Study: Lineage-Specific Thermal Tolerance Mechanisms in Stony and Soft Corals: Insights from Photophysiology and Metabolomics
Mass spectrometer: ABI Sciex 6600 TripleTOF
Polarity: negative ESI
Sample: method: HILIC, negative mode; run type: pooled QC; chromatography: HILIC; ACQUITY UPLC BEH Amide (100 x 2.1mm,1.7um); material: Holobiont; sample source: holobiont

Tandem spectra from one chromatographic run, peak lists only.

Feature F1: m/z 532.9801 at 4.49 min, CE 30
m/z | relative abundance %
:-: | :-:
217.006 | 85
374.988 | 100

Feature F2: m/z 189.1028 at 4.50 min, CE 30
m/z | relative abundance %
:-: | :-:
59.013 | 100

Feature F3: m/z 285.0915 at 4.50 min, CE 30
m/z | relative abundance %
:-: | :-:
59.013 | 34
61.990 | 100
198.995 | 35
214.014 | 15
239.006 | 5

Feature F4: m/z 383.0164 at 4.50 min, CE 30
m/z | relative abundance %
:-: | :-:
59.015 | 15
159.015 | 100
201.021 | 42

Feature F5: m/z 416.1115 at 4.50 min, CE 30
m/z | relative abundance %
:-: | :-:
198.069 | 38
416.113 | 100

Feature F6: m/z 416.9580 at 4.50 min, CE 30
m/z | relative abundance %
:-: | :-:
59.015 | 31
130.090 | 11
192.957 | 28
354.943 | 57
356.995 | 57
398.992 | 100

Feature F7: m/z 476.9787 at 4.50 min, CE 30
m/z | relative abundance %
:-: | :-:
61.985 | 28
161.017 | 100
318.998 | 47
334.964 | 80

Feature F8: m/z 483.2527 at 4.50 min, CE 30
m/z | relative abundance %
:-: | :-:
152.070 | 26
211.115 | 21
439.237 | 100

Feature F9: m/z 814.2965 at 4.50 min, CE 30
m/z | relative abundance %
:-: | :-:
538.270 | 16
814.304 | 100

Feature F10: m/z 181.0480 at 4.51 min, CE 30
m/z | relative abundance %
:-: | :-:
41.018 | 60
41.998 | 61
59.017 | 72
63.992 | 100
68.025 | 26

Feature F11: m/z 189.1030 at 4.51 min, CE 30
m/z | relative abundance %
:-: | :-:
59.015 | 100

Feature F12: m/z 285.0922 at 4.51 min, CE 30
m/z | relative abundance %
:-: | :-:
59.013 | 69
61.990 | 100
198.996 | 16

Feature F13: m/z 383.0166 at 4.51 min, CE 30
m/z | relative abundance %
:-: | :-:
59.015 | 60
61.991 | 37
224.994 | 47
256.975 | 100
300.974 | 81

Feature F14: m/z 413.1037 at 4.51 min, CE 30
m/z | relative abundance %
:-: | :-:
61.989 | 100
128.040 | 27
129.067 | 36
171.074 | 42
297.202 | 14
383.202 | 47

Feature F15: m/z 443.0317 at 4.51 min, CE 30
m/z | relative abundance %
:-: | :-:
196.050 | 23
219.005 | 5
301.029 | 100

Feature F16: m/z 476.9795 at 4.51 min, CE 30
m/z | relative abundance %
:-: | :-:
274.945 | 10
318.959 | 43
334.960 | 100
416.960 | 25

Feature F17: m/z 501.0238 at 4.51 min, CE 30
m/z | relative abundance %
:-: | :-:
161.049 | 8
201.030 | 22
217.003 | 100
359.011 | 17
359.025 | 42

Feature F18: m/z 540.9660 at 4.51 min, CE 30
m/z | relative abundance %
:-: | :-:
317.007 | 79
496.956 | 99
511.279 | 100

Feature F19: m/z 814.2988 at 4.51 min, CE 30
m/z | relative abundance %
:-: | :-:
538.283 | 14
814.303 | 100

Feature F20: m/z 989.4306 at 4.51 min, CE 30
m/z | relative abundance %
:-: | :-:
989.417 | 33
989.451 | 61
989.477 | 100

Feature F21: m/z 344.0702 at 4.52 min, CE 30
m/z | relative abundance %
:-: | :-:
59.015 | 54
110.980 | 13
134.047 | 22
201.021 | 23
201.028 | 27
202.027 | 100

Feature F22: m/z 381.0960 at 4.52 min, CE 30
m/z | relative abundance %
:-: | :-:
260.965 | 100
308.066 | 54

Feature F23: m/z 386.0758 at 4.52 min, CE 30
m/z | relative abundance %
:-: | :-:
130.085 | 100

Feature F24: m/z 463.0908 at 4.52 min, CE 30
m/z | relative abundance %
:-: | :-:
387.076 | 100

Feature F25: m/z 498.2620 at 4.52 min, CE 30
m/z | relative abundance %
:-: | :-:
454.231 | 100

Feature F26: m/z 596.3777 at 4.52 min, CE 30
m/z | relative abundance %
:-: | :-:
411.265 | 17
428.295 | 13
442.300 | 9
596.377 | 100

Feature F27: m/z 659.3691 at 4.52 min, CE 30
m/z | relative abundance %
:-: | :-:
61.988 | 100

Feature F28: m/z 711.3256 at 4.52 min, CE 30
m/z | relative abundance %
:-: | :-:
87.007 | 3
711.329 | 100

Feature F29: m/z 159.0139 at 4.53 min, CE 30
m/z | relative abundance %
:-: | :-:
59.015 | 100
84.940 | 4

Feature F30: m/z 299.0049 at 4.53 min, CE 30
m/z | relative abundance %
:-: | :-:
59.015 | 100
156.986 | 51
173.013 | 82
201.022 | 8
201.031 | 15
217.004 | 89
223.032 | 21

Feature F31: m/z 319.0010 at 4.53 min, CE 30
m/z | relative abundance %
:-: | :-:
59.016 | 81
59.025 | 10
158.961 | 50
161.014 | 100
217.005 | 77
258.960 | 42
258.980 | 21

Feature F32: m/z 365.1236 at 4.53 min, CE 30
m/z | relative abundance %
:-: | :-:
125.020 | 6
147.093 | 54
149.110 | 20
189.101 | 100
201.025 | 8

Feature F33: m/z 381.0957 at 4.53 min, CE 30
m/z | relative abundance %
:-: | :-:
195.080 | 34
217.006 | 100

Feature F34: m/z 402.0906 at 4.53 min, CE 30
m/z | relative abundance %
:-: | :-:
61.989 | 100
139.035 | 23
184.053 | 53
184.060 | 8

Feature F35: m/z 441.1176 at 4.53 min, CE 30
m/z | relative abundance %
:-: | :-:
147.093 | 27
149.104 | 9
156.985 | 14
201.027 | 29
217.004 | 100
262.060 | 37
262.069 | 12
286.055 | 13
292.038 | 32
304.085 | 7
305.080 | 7
308.065 | 13
323.098 | 34
331.058 | 31
348.056 | 21
352.066 | 50
363.095 | 90
381.099 | 15

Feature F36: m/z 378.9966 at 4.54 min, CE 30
m/z | relative abundance %
:-: | :-:
59.015 | 15
217.004 | 49
220.997 | 50
258.954 | 100
300.977 | 17

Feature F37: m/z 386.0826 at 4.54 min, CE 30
m/z | relative abundance %
:-: | :-:
61.991 | 26
101.022 | 100
179.055 | 89

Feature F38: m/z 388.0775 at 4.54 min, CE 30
m/z | relative abundance %
:-: | :-:
125.026 | 66
212.073 | 86
256.974 | 48
284.044 | 100

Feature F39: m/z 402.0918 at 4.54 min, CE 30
m/z | relative abundance %
:-: | :-:
61.989 | 100
139.038 | 27
184.056 | 94
402.090 | 46

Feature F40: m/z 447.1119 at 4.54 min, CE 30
m/z | relative abundance %
:-: | :-:
130.086 | 40
161.010 | 89
365.113 | 33
365.128 | 100

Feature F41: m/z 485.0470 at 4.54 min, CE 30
m/z | relative abundance %
:-: | :-:
201.009 | 38
201.023 | 100

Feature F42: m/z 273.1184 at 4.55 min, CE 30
m/z | relative abundance %
:-: | :-:
45.036 | 13
59.014 | 34
130.087 | 55
131.092 | 100

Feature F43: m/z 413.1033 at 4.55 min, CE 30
m/z | relative abundance %
:-: | :-:
45.992 | 2
59.013 | 13
61.989 | 100

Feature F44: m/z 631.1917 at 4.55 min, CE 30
m/z | relative abundance %
:-: | :-:
128.038 | 100
130.092 | 18
171.074 | 42
212.055 | 23
238.035 | 12
244.082 | 25
249.053 | 25
337.109 | 74
495.947 | 54

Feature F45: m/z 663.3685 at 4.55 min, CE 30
m/z | relative abundance %
:-: | :-:
400.130 | 6
619.324 | 12
619.352 | 43
663.367 | 100

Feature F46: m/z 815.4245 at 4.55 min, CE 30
m/z | relative abundance %
:-: | :-:
397.132 | 1
397.141 | 4
559.190 | 43
577.188 | 8
815.432 | 100

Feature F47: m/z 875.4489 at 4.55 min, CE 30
m/z | relative abundance %
:-: | :-:
559.187 | 13
577.208 | 3
815.428 | 100

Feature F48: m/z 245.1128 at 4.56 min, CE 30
m/z | relative abundance %
:-: | :-:
42.000 | 75
166.983 | 100

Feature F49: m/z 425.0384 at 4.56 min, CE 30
m/z | relative abundance %
:-: | :-:
59.016 | 34
141.006 | 31
201.026 | 100
347.109 | 16

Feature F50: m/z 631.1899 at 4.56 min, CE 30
m/z | relative abundance %
:-: | :-:
128.035 | 20
171.076 | 85
212.050 | 6
215.073 | 13
249.058 | 69
337.110 | 100
349.100 | 33

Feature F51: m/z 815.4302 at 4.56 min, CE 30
m/z | relative abundance %
:-: | :-:
304.029 | 3
397.130 | 11
415.145 | 7
559.173 | 56
559.195 | 100
577.189 | 13
577.206 | 25
653.373 | 14

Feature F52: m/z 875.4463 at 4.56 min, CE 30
m/z | relative abundance %
:-: | :-:
559.183 | 4
559.202 | 5
577.187 | 4
815.432 | 100

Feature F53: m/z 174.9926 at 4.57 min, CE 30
m/z | relative abundance %
:-: | :-:
59.014 | 100
114.973 | 6

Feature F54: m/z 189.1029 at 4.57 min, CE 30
m/z | relative abundance %
:-: | :-:
59.015 | 100

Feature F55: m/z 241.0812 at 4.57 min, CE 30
m/z | relative abundance %
:-: | :-:
59.015 | 90
99.000 | 20
114.971 | 100
115.027 | 8
141.001 | 12
158.963 | 50

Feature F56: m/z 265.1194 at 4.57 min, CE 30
m/z | relative abundance %
:-: | :-:
59.015 | 11
79.956 | 4
96.960 | 100

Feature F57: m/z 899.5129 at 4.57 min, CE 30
m/z | relative abundance %
:-: | :-:
776.526 | 2
839.414 | 3
899.524 | 100

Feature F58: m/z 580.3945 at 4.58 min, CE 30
m/z | relative abundance %
:-: | :-:
131.082 | 2
173.103 | 6
502.909 | 11
522.359 | 2
538.356 | 2
538.382 | 7
553.373 | 48
580.393 | 100

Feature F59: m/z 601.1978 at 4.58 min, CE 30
m/z | relative abundance %
:-: | :-:
59.013 | 33
113.022 | 29
129.022 | 18
163.063 | 7
323.100 | 19
398.978 | 32
407.125 | 11
437.133 | 49
556.975 | 64
556.993 | 100

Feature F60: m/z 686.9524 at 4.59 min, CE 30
m/z | relative abundance %
:-: | :-:
525.953 | 100

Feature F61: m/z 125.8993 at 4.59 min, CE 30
m/z | relative abundance %
:-: | :-:
63.991 | 100

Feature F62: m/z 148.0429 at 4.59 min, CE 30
m/z | relative abundance %
:-: | :-:
46.997 | 100

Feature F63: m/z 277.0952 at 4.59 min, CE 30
m/z | relative abundance %
:-: | :-:
59.013 | 65
94.028 | 66
96.020 | 17
121.046 | 28
134.072 | 44
135.055 | 10
188.086 | 23
188.936 | 12
198.963 | 54
216.951 | 88
216.972 | 100
232.077 | 52
240.912 | 53
240.971 | 13
250.077 | 54
258.972 | 27

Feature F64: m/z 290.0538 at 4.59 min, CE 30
m/z | relative abundance %
:-: | :-:
46.995 | 33
148.042 | 77
158.984 | 100

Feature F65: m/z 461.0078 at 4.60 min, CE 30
m/z | relative abundance %
:-: | :-:
159.015 | 93
186.097 | 34
217.010 | 100
300.994 | 43
302.991 | 43
303.021 | 86
318.973 | 22
416.866 | 76

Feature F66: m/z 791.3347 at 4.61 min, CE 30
m/z | relative abundance %
:-: | :-:
61.987 | 2
791.330 | 100

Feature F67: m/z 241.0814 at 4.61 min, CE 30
m/z | relative abundance %
:-: | :-:
41.996 | 6
57.995 | 7
59.014 | 49
61.987 | 14
99.950 | 7
114.971 | 100
115.026 | 15
116.948 | 20
141.006 | 27
158.957 | 9
158.974 | 11
159.012 | 63

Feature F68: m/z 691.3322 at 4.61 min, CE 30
m/z | relative abundance %
:-: | :-:
273.116 | 4
590.274 | 5
590.298 | 3
647.307 | 99
691.332 | 100

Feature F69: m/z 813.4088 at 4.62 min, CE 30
m/z | relative abundance %
:-: | :-:
148.047 | 5
559.180 | 99
577.212 | 14
691.321 | 15
813.409 | 100

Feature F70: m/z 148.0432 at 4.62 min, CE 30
m/z | relative abundance %
:-: | :-:
46.998 | 100

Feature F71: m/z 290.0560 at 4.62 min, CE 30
m/z | relative abundance %
:-: | :-:
58.842 | 100

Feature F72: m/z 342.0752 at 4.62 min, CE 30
m/z | relative abundance %
:-: | :-:
200.046 | 100

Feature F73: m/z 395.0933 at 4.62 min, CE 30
m/z | relative abundance %
:-: | :-:
59.015 | 19
61.990 | 100
158.956 | 7
176.974 | 2
274.936 | 63
292.950 | 18
316.952 | 6
334.954 | 25

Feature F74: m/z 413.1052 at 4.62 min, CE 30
m/z | relative abundance %
:-: | :-:
59.015 | 3
61.988 | 100
156.009 | 5
